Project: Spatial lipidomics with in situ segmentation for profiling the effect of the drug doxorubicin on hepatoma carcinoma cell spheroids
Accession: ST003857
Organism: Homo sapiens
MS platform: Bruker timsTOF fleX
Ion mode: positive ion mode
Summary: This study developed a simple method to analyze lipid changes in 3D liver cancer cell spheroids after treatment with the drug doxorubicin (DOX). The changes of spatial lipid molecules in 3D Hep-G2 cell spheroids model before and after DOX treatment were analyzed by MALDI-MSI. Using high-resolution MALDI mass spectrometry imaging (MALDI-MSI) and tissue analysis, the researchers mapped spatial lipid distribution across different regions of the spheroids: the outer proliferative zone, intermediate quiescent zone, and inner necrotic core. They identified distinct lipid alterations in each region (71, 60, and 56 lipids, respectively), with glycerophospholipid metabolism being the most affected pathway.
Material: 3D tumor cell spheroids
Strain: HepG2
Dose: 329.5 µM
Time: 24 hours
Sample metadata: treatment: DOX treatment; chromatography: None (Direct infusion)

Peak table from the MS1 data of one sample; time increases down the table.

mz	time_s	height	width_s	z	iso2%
395.111	684	5.1e3	0	1	-
782.558	684	9.8e3	2	1	28
732.544	684	9.2e3	2	1	-
786.591	684	8.5e3	1	1	-
758.560	684	6.4e3	1	1	-
760.575	684	1.3e4	2	1	14
808.573	684	5.8e3	1	1	-
754.526	684	5.0e3	2	-	-
395.111	685	6.8e3	0	1	3
760.575	685	1.3e4	1	1	12
732.545	685	9.4e3	1	1	27
786.591	685	8.0e3	1	1	19
758.560	685	5.6e3	1	1	-
361.967	685	4.8e3	0	-	-
760.576	686	8.3e3	1	1	-
732.545	686	6.1e3	1	1	-
786.591	686	4.6e3	1	1	27
758.560	686	4.0e3	1	-	-
357.973	686	5.4e3	1	1	-
274.270	686	4.3e3	0	1	-
375.984	686	4.0e3	1	1	7
184.070	686	2.1e4	1	-	-
433.234	686	4.7e3	1	1	-
245.041	686	4.0e3	1	-	-
361.968	686	1.0e4	1	-	-
344.965	686	4.5e3	1	1	-
362.973	686	4.1e3	1	1	9
361.968	687	6.3e3	0	1	8
433.234	687	3.9e3	0	1	-
395.111	688	6.6e3	1	1	-
758.560	688	6.7e3	1	1	-
760.575	689	1.4e4	1	1	-
786.591	689	1.0e4	1	1	-
733.548	689	4.5e3	1	1	21
395.111	689	5.2e3	1	-	-
732.545	690	9.8e3	1	1	-
273.036	690	9.7e3	1	1	-
754.526	690	8.3e3	1	1	-
395.111	690	5.7e3	1	1	-
780.542	690	4.5e3	1	1	-
808.573	691	7.1e3	1	1	-
783.561	691	5.7e3	1	-	-
782.558	691	1.4e4	1	-	-
810.588	691	3.7e3	2	1	-
273.036	691	9.4e3	1	1	-
395.111	691	6.3e3	0	1	-
786.591	693	8.8e3	1	1	-
758.560	693	6.7e3	1	1	-
395.111	693	5.5e3	0	1	-
184.070	694	2.0e4	1	1	2
760.575	694	1.5e4	0	1	13
732.544	694	1.2e4	0	1	21
786.591	694	9.0e3	0	1	24
361.967	694	8.1e3	0	1	6
758.560	694	7.5e3	0	1	-
706.529	694	3.7e3	0	1	-
760.575	694	1.1e4	1	1	-
732.545	694	9.0e3	1	1	-
786.591	694	6.9e3	1	1	21
758.560	694	6.4e3	1	1	-
433.233	695	4.5e3	1	-	-
247.085	695	4.7e3	1	1	-
357.973	695	4.2e3	1	1	-
184.070	695	1.8e4	1	-	-
361.967	695	9.7e3	1	-	-
362.973	695	4.2e3	1	-	-
273.036	696	2.2e4	0	1	-
395.111	696	7.6e3	1	1	3
527.152	696	4.1e3	1	1	4
261.084	696	3.8e3	1	1	-
786.591	697	1.2e4	1	1	-
758.560	697	8.2e3	1	-	-
780.542	697	4.8e3	1	-	-
754.526	698	8.5e3	1	-	-
273.036	698	8.4e3	1	1	-
788.604	698	5.1e3	1	-	-
759.563	698	4.3e3	0	-	-
732.545	698	1.7e4	0	1	22
782.558	698	1.4e4	1	1	-
273.036	698	8.0e3	0	1	-
808.573	698	7.6e3	2	-	-
706.529	698	6.1e3	0	1	11
810.588	698	3.9e3	1	1	-
496.716	699	1.7e4	0	-	-
382.821	699	1.3e4	0	-	-
381.813	699	7.0e3	0	-	-
495.708	699	5.1e3	0	-	-
364.811	699	4.3e3	0	-	-
395.111	699	6.4e3	1	1	4
273.035	700	8.8e3	0	-	-
457.014	700	5.9e3	0	-	-
733.548	701	4.3e3	1	-	-
786.591	701	7.4e3	2	1	-
395.111	702	7.2e3	0	1	4
261.084	702	4.2e3	1	1	-
283.066	702	3.8e3	0	1	-
273.036	702	2.2e4	0	1	-
527.152	703	3.7e3	1	1	-
357.973	704	4.9e3	0	1	22
362.973	704	4.3e3	1	1	10
